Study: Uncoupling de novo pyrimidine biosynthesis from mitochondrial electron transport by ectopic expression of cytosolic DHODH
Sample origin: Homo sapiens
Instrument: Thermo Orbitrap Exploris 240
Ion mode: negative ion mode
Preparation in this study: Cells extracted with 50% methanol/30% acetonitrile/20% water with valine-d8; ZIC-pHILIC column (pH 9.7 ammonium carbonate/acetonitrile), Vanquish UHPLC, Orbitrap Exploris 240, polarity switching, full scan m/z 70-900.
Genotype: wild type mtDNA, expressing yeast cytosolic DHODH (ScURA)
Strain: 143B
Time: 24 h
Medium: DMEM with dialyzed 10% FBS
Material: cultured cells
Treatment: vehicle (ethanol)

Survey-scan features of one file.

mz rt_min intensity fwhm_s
156.946 10.83 3.3e5 14
100.986 10.83 2.7e5 44
162.982 10.83 2.3e5 7
158.944 10.83 2.2e5 8
134.047 10.83 2.0e5 26
102.056 10.83 1.6e5 20
185.155 10.83 1.5e5 4
216.854 10.84 6.4e5 6
194.947 10.84 6.4e5 7
197.895 10.84 4.8e5 9
216.929 10.84 4.7e5 5
117.929 10.84 3.3e5 25
198.918 10.84 2.7e5 8
134.895 10.84 2.3e5 6
118.952 10.84 2.0e5 29
224.916 10.86 1.3e5 18
161.046 10.87 1.6e5 11
237.134 10.89 2.3e5 44
253.217 10.91 4.5e5 20
166.054 10.92 6.2e5 70
90.971 10.92 3.0e5 13
131.035 10.94 1.9e5 8
156.946 10.95 3.3e5 8
195.906 10.95 2.4e5 21
236.931 10.97 1.9e5 10
430.993 10.97 1.7e5 8
61.000 10.99 5.6e5 5
98.967 10.99 4.9e5 25
158.944 10.99 1.7e5 8
194.906 11.00 1.2e6 25
117.929 11.00 3.5e5 7
115.004 11.00 1.3e5 9
85.030 11.02 2.2e5 45
122.968 11.02 1.2e5 10
281.161 11.03 2.1e5 10
270.216 11.03 1.9e5 8
88.040 11.03 1.3e5 9
199.134 11.05 1.6e5 17
274.882 11.05 1.4e5 17
184.961 11.06 2.5e5 28
143.071 11.08 2.1e5 31
102.064 11.08 1.6e5 7
153.067 11.10 3.6e5 17
157.087 11.10 2.3e5 13
61.002 11.10 1.8e5 13
68.996 11.10 1.4e5 10
60.986 11.11 7.9e5 13
294.916 11.11 3.9e5 12
316.897 11.11 2.2e5 18
71.014 11.13 1.7e5 18
272.934 11.13 1.5e5 7
60.009 11.14 5.2e5 18
615.985 11.19 2.3e5 8
440.020 11.19 1.9e5 8
693.972 11.20 2.4e5 9
61.009 11.20 1.5e5 7
101.061 11.22 1.5e6 171
61.000 11.22 6.1e5 5
210.992 11.22 2.6e5 10
216.051 11.22 2.3e5 12
128.997 11.22 2.0e5 25
641.132 11.24 2.7e5 6
364.026 11.24 2.5e5 7
663.114 11.24 1.5e5 7
342.043 11.25 8.8e5 9
518.008 11.25 5.2e5 13
539.990 11.25 2.3e5 10
240.051 11.27 6.1e5 11
418.039 11.27 3.6e5 8
159.528 11.27 3.0e5 7
165.041 11.30 1.5e5 25
60.999 11.31 4.4e5 6
171.066 11.31 1.8e5 7
111.009 11.33 3.3e5 19
154.062 11.36 1.9e5 14
60.987 11.37 6.6e5 8
194.906 11.37 6.4e5 7
416.866 11.37 1.9e5 7
470.879 11.39 4.4e5 7
237.134 11.39 1.9e5 12
216.854 11.41 1.5e6 4
195.906 11.41 4.4e5 7
145.098 11.41 2.3e5 12
134.047 11.41 1.5e5 13
343.043 11.42 5.2e5 11
281.161 11.42 1.4e5 13
269.249 11.44 1.7e5 8
102.056 11.44 1.5e5 16
78.959 11.48 4.8e5 7
117.929 11.48 2.2e5 22
316.897 11.48 1.8e5 16
61.009 11.48 1.0e5 11
156.946 11.50 1.2e6 17
372.890 11.50 2.3e5 10
492.861 11.50 2.3e5 23
746.812 11.50 1.5e5 13
68.996 11.52 1.8e5 21
71.014 11.53 1.3e5 13
271.228 11.55 1.8e5 10
416.866 11.56 2.2e5 11
82.030 11.56 2.2e5 6
75.009 11.59 6.3e5 30
724.830 11.59 1.9e5 9
143.071 11.61 2.1e5 34
184.961 11.63 1.9e5 36
162.982 11.63 1.6e5 22
392.876 11.64 1.8e5 20
87.045 11.64 1.8e5 19
157.123 11.66 2.0e5 36
269.249 11.66 1.4e5 8
185.118 11.67 2.4e5 37
227.992 11.69 2.9e5 18
165.041 11.69 1.8e5 27
374.878 11.69 1.2e5 14
60.009 11.70 5.6e5 35
281.161 11.70 1.7e5 10
344.319 11.72 3.8e5 4
196.976 11.73 9.7e5 7
143.108 11.73 1.8e5 7
592.830 11.73 1.3e5 7
388.867 11.75 1.7e5 8
156.946 11.77 1.3e6 17
239.140 11.77 2.9e5 7
371.050 11.78 2.7e5 17
195.086 11.78 2.6e5 9
60.999 11.80 6.6e5 15
112.937 11.80 6.3e5 9
525.032 11.80 5.1e5 9
547.014 11.80 2.6e5 17
372.890 11.80 2.1e5 15
700.996 11.81 2.0e5 11
269.249 11.81 1.5e5 9
199.134 11.81 1.5e5 8
173.104 11.83 1.5e6 14
131.083 11.84 2.4e5 6
237.134 11.86 2.3e5 75
113.024 11.86 1.7e5 8
68.996 11.88 1.7e5 7
192.023 11.88 1.5e5 7
281.161 11.89 1.8e5 27
184.961 11.89 1.6e5 7
60.986 11.91 5.1e5 6
118.051 11.91 1.1e5 8
234.923 11.94 4.3e5 7
60.009 11.97 5.1e5 8
96.960 11.97 2.3e5 59
218.920 11.97 1.2e5 12
60.987 11.98 6.2e5 7
394.872 11.98 2.3e5 45
194.906 12.00 1.4e6 4
100.986 12.00 1.9e5 12
374.878 12.00 1.9e5 10
89.043 12.00 1.9e5 8
216.925 12.03 1.8e5 7
199.000 12.05 2.1e5 40
184.961 12.05 2.1e5 13
213.186 12.05 1.9e5 6
60.986 12.08 5.0e5 12
350.913 12.08 1.7e5 15
82.030 12.08 1.7e5 15
392.876 12.08 1.5e5 10
91.022 12.09 7.7e5 229
156.946 12.11 1.5e6 23
238.987 12.11 3.2e5 13
162.982 12.11 1.7e5 17
249.885 12.11 1.6e5 5
192.023 12.12 1.7e5 12
185.118 12.14 3.2e5 13
344.319 12.14 2.4e5 45
129.056 12.19 2.7e5 19
272.934 12.20 5.2e5 34
570.835 12.20 1.5e5 6
272.888 12.22 2.0e5 12
102.056 12.22 1.9e5 7
234.936 12.22 1.5e5 20
84.009 12.23 3.1e5 60
297.244 12.23 2.3e5 21
88.004 12.23 2.0e5 8
592.831 12.25 2.7e5 56
351.923 12.25 1.9e5 27
212.913 12.27 1.4e5 8
143.071 12.28 1.9e5 53
416.866 12.30 1.9e5 10
258.913 12.37 1.4e5 10
192.023 12.37 1.2e5 7
406.840 12.39 2.9e5 30
68.996 12.39 1.8e5 20
275.882 12.41 3.9e5 42
157.087 12.41 2.1e5 99
448.897 12.42 2.1e5 21
410.849 12.44 1.9e5 24
326.845 12.47 1.1e5 8
212.913 12.48 1.9e5 12
199.000 12.48 1.9e5 22
100.986 12.50 2.5e5 23
88.004 12.50 1.7e5 13
82.030 12.50 1.5e5 13
199.134 12.50 1.4e5 12
165.041 12.50 1.3e5 7
248.887 12.51 2.4e5 79
162.982 12.51 2.3e5 15
184.961 12.51 1.7e5 7
131.071 12.55 1.5e5 13
269.249 12.55 1.3e5 16
432.831 12.55 1.0e5 7
352.924 12.56 2.2e5 14
564.831 12.58 2.3e5 8
416.866 12.59 2.2e5 13
350.913 12.59 2.0e5 12
230.914 12.61 2.7e5 40
196.895 12.66 1.4e6 4
194.906 12.66 7.1e5 4
80.965 12.66 4.8e5 40
61.000 12.67 5.8e5 13
550.842 12.67 1.1e5 7
89.043 12.69 1.6e5 39
60.986 12.70 5.1e5 6
410.849 12.70 1.3e5 8
212.912 12.70 1.2e5 4
214.937 12.72 5.2e5 33
115.076 12.72 1.4e5 12
388.867 12.73 2.9e5 27
735.821 12.73 2.2e5 8
582.804 12.73 1.1e5 9
351.923 12.75 2.1e5 7
128.035 12.75 1.7e5 17
61.009 12.75 1.2e5 10
157.123 12.77 2.7e5 40
213.150 12.77 1.5e5 10
61.006 12.77 1.5e5 5
344.319 12.80 2.6e5 14
392.876 12.81 2.6e5 24
87.045 12.83 2.1e5 7
184.961 12.84 1.6e5 6
352.924 12.87 2.5e5 11
216.925 12.87 2.1e5 31
407.837 12.87 1.7e5 11
564.831 12.87 1.6e5 8
112.986 12.89 9.1e5 14
448.897 12.89 2.1e5 35
272.924 12.91 9.1e5 38
586.813 12.91 1.9e5 8
165.041 12.91 1.7e5 35
237.134 12.92 2.3e5 38
74.025 12.94 2.7e5 19
89.043 12.94 1.8e5 19
582.803 12.94 1.3e5 6
351.923 12.95 2.6e5 56
271.228 12.95 2.3e5 29
131.071 12.98 1.5e5 19
185.155 12.98 1.1e5 5
60.995 13.00 1.1e6 9
196.895 13.02 9.9e5 3
194.906 13.02 6.9e5 4
253.217 13.02 3.9e5 19
85.030 13.05 1.7e5 38
157.087 13.06 2.6e5 21
60.986 13.08 5.5e5 6
162.983 13.08 1.8e5 17
570.836 13.08 1.7e5 67
372.890 13.09 3.7e5 9
234.936 13.09 2.6e5 33
166.994 13.09 2.4e5 5
812.811 13.09 1.5e5 7
184.961 13.11 2.8e5 16
61.006 13.11 2.5e5 17
75.009 13.12 5.4e5 78
276.880 13.12 1.5e5 8
102.056 13.12 1.2e5 6
60.987 13.14 6.2e5 6
100.986 13.16 1.7e5 17
582.805 13.17 1.6e5 8
60.968 13.17 1.6e5 11
528.888 13.17 1.2e5 16
199.170 13.19 4.5e5 24
410.849 13.19 1.9e5 13
94.991 13.19 1.5e5 12
185.082 13.19 1.3e5 6
84.009 13.22 2.8e5 28
96.960 13.22 2.0e5 22
564.831 13.22 2.0e5 19
194.906 13.23 8.8e5 5
90.971 13.23 1.8e5 7
374.878 13.25 2.7e5 65
735.822 13.25 1.7e5 9
271.228 13.25 1.7e5 9
655.820 13.25 1.5e5 7
226.863 13.27 4.9e5 47
157.123 13.27 2.6e5 53
407.838 13.28 1.9e5 9
636.847 13.30 1.7e5 7
294.915 13.30 1.6e5 26
128.035 13.31 1.6e5 38
248.887 13.33 2.3e5 18
165.041 13.34 1.7e5 5
269.249 13.36 1.7e5 40
205.160 13.36 9.8e4 8
85.030 13.37 2.4e5 39
702.848 13.39 3.6e5 74
249.885 13.39 2.5e5 61
272.887 13.39 1.7e5 16
102.056 13.41 1.3e5 8
87.045 13.41 1.3e5 8
199.000 13.42 2.1e5 23
117.019 13.44 3.9e5 85
90.971 13.45 2.8e5 9
60.986 13.47 5.2e5 5
216.925 13.47 2.0e5 18
89.043 13.47 1.6e5 8
175.933 13.48 2.6e5 10
71.014 13.48 1.9e5 17
636.846 13.48 1.2e5 7
78.959 13.50 4.9e5 61
285.271 13.51 2.3e5 7
185.155 13.51 1.9e5 11
87.009 13.53 4.5e5 9
527.888 13.56 1.1e5 6
176.961 13.58 3.1e5 27
131.071 13.58 1.5e5 15
61.000 13.61 5.1e5 15
572.824 13.61 1.5e5 6
724.831 13.62 6.4e5 63
60.999 13.62 6.1e5 8
143.071 13.62 2.2e5 14
212.913 13.64 1.8e5 13
736.805 13.64 1.7e5 7
448.897 13.66 1.4e5 7
115.004 13.66 1.1e5 8
75.009 13.67 6.2e5 46
470.879 13.67 2.2e5 49
410.849 13.67 1.8e5 24
297.244 13.69 2.7e5 34
165.041 13.69 1.8e5 12
196.895 13.72 1.3e6 7
157.087 13.72 2.1e5 46
281.161 13.72 1.6e5 7
394.871 13.73 2.7e5 54
82.030 13.73 1.4e5 6
213.150 13.73 1.4e5 10
388.876 13.73 1.4e5 7
636.848 13.75 2.0e5 18
87.045 13.75 1.8e5 23
162.982 13.75 1.8e5 27
218.920 13.75 1.7e5 10
214.937 13.77 4.9e5 59
241.217 13.78 2.5e5 10
254.929 13.78 1.7e5 7
88.004 13.78 1.6e5 8
583.802 13.78 1.0e5 6
166.994 13.81 1.7e5 6
548.854 13.83 2.2e5 27
128.035 13.84 1.5e5 25
60.968 13.84 1.3e5 7
60.986 13.86 5.9e5 17
199.134 13.87 1.1e5 8
60.999 13.89 5.0e5 6
294.915 13.89 1.7e5 13
199.000 13.89 1.4e5 8
351.923 13.92 1.7e5 15
281.161 13.92 1.5e5 23
163.062 13.94 2.4e5 40
285.271 13.94 1.7e5 20
746.813 13.95 4.7e5 13
88.040 13.95 1.1e5 5
128.997 13.97 2.4e5 46
112.986 13.98 8.0e5 93
768.794 13.98 3.5e5 10
61.000 13.98 3.1e5 7
184.961 13.98 1.9e5 21
71.014 13.98 1.9e5 23
102.056 14.00 1.5e5 14
570.848 14.05 7.6e5 26
216.925 14.05 1.7e5 23
293.176 14.05 1.2e5 14
60.987 14.06 5.1e5 7
269.249 14.06 2.0e5 25
60.999 14.08 5.9e5 16
647.838 14.08 1.2e5 6
394.884 14.09 9.7e5 28
199.134 14.09 1.5e5 14
170.997 14.09 1.2e5 8
248.887 14.11 2.1e5 6
94.991 14.11 1.8e5 22
85.030 14.11 1.5e5 16
78.959 14.12 4.8e5 16
61.006 14.12 1.7e5 8
68.996 14.12 1.6e5 7
162.982 14.12 1.3e5 6
592.830 14.14 6.2e5 11
61.012 14.14 1.4e5 11
416.866 14.16 9.1e5 9
614.812 14.16 4.5e5 8
82.030 14.16 1.5e5 14
86.975 14.17 6.8e5 21
636.794 14.17 5.3e5 6
478.840 14.17 4.6e5 6
89.043 14.17 1.7e5 11
438.848 14.19 7.5e5 7
544.812 14.19 3.3e5 7
566.794 14.20 3.9e5 3
